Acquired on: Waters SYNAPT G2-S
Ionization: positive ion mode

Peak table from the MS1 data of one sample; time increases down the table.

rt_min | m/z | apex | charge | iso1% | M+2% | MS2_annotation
0.71 | 762.215 | 2.6e3 | - | - | - |
1.18 | 721.502 | 2.3e5 | 1 | 47 | 10 |
1.18 | 663.450 | 1.6e5 | 1 | 44 | - | Tris(2,4-di-tert-butylphenyl)phosphate, C42H63O4P [M+H]+
1.18 | 327.077 | 2.8e4 | - | - | - |
1.18 | 701.405 | 2.7e4 | - | - | - |
1.25 | 430.242 | 1.8e5 | - | - | - |
1.25 | 339.288 | 3.4e4 | - | - | - |
1.25 | 313.272 | 1.8e4 | - | - | - |
1.25 | 285.220 | 1.5e4 | - | - | - |
1.25 | 533.345 | 1.5e4 | - | - | - |
1.25 | 311.257 | 9.0e3 | - | - | - |
1.25 | 263.236 | 8.6e3 | - | - | - |
1.25 | 267.210 | 8.5e3 | - | - | - |
1.25 | 311.236 | 7.7e3 | - | - | - |
1.25 | 245.226 | 6.6e3 | - | - | - |
1.25 | 145.102 | 4.8e3 | - | - | - |
1.25 | 109.102 | 4.2e3 | - | - | - |
1.25 | 133.101 | 3.8e3 | - | - | - |
1.25 | 309.218 | 2.0e3 | - | - | - |
1.33 | 385.272 | 1.9e5 | 1 | 25 | - |
1.33 | 119.086 | 3.5e4 | - | - | - |
1.33 | 195.123 | 3.1e4 | - | - | - |
1.33 | 463.285 | 2.8e4 | - | - | - |
1.33 | 239.148 | 2.5e4 | - | - | - |
1.33 | 133.086 | 2.4e4 | - | - | - |
1.33 | 567.328 | 2.0e4 | - | - | - |
1.33 | 317.214 | 1.8e4 | - | - | - |
1.33 | 489.317 | 6.8e3 | - | - | - |
1.33 | 133.065 | 5.3e3 | - | - | - |
1.33 | 476.301 | 4.2e3 | - | - | - |
1.33 | 135.081 | 3.3e3 | - | - | - |
1.33 | 118.065 | 3.0e3 | - | - | - |
1.39 | 572.434 | 5.4e5 | - | - | - |
1.39 | 484.382 | 1.7e5 | - | - | - |
1.39 | 725.440 | 9.2e4 | - | - | - |
1.39 | 767.489 | 1.9e4 | - | - | - |
1.39 | 621.415 | 1.4e4 | - | - | - |
1.39 | 678.474 | 1.1e4 | - | - | - |
1.39 | 608.385 | 7.0e3 | - | - | - |
1.39 | 783.480 | 3.7e3 | - | - | - |
